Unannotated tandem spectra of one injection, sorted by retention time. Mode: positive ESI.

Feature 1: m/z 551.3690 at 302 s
549.3976:100
158.0933:13
135.1166:12
175.1194:11
121.0606:11
408.2748:10
531.3932:10
123.1138:8
337.2476:8
319.2469:8
225.1792:7
156.0705:6
205.0388:6
114.1049:6
496.3309:6
293.2185:6
193.0743:5
380.2925:5
427.2978:5
211.1398:5
397.2464:5
227.1742:5

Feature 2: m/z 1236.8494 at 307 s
424.3029:100
830.5760:30
813.5488:30
425.3055:28
831.5790:16
814.5530:16
389.2658:14
835.5324:7
815.5588:5
832.5820:5
353.2448:4

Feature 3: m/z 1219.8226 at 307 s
813.5550:100
389.2682:64
814.5588:57
353.2475:24
390.2723:17
815.5631:13
371.2583:12
795.5482:9
407.2796:9
354.2514:6
796.5457:5

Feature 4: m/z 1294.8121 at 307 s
835.5283:100
836.5279:48
837.5364:14
888.5280:13
831.5748:11
830.5712:10
893.4890:7
424.2994:7
889.5276:4

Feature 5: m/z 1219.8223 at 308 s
813.5527:100
389.2679:87
814.5565:53
353.2465:32
390.2715:18
407.2786:18
815.5579:15
371.2555:14
795.5434:9
354.2525:7
372.2572:4
408.2801:4

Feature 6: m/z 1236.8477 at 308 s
424.3021:100
830.5752:26
813.5459:26
425.3047:26
814.5498:15
831.5767:14
389.2650:11
835.5294:10
407.2754:7
353.2440:5
832.5803:4

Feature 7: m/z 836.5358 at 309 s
429.2578:100
447.2681:25
430.2615:23
448.2746:5

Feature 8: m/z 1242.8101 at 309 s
835.5281:100
429.2589:58
836.5350:40
424.3058:29
425.3064:18
430.2597:15
837.5357:14
447.2733:13
814.5475:8
815.5564:8
389.2615:7
838.5379:6
831.5812:5
407.2726:5
426.3080:5

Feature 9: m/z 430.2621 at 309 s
430.2581:100
91.0536:39
120.0917:28
197.1402:28
121.1005:26
371.2585:26
343.1886:25
173.1293:24
227.1392:24
163.0123:22
211.1449:22
144.0649:22
307.2556:21
157.1022:20
284.1799:20
153.0837:19
415.2206:19
144.0865:19

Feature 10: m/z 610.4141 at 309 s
353.2441:100
389.2654:62
371.2579:36
354.2527:22
335.2364:21
372.2612:21
390.2657:14
336.2399:8
407.2733:8
245.1475:7
355.2518:7
271.1706:7
197.0768:6
311.1914:6
408.2749:6
263.1401:6
246.1503:5
121.0631:5

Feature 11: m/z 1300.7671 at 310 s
893.4904:100
894.4952:64
895.4918:54
487.2171:53
835.5330:36
836.5298:32
896.4905:22
489.2189:20
488.2205:16
837.5314:14
857.5295:13
429.2577:12
897.4867:9
890.5424:9
485.2661:6
1161.6859:5
838.5430:5
858.5010:4
1136.3646:4
891.5253:4

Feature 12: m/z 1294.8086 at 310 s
835.5316:100
836.5308:55
837.5398:18
893.4869:15
888.5363:11
429.2564:11
424.3045:10
831.5838:7
830.5911:7
447.2737:7
482.2621:6
832.5761:5
891.5270:5
838.5442:5
889.5352:5
482.3054:4

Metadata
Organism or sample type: Mus musculus
Acquired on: maXis
Preparation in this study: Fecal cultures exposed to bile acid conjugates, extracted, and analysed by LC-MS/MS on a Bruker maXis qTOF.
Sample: treatment: Ile-conjugated bile acid; dose: 50 uM; material: fecal culture; method: LC-MS maXis
Data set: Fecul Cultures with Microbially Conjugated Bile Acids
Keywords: Bile acid
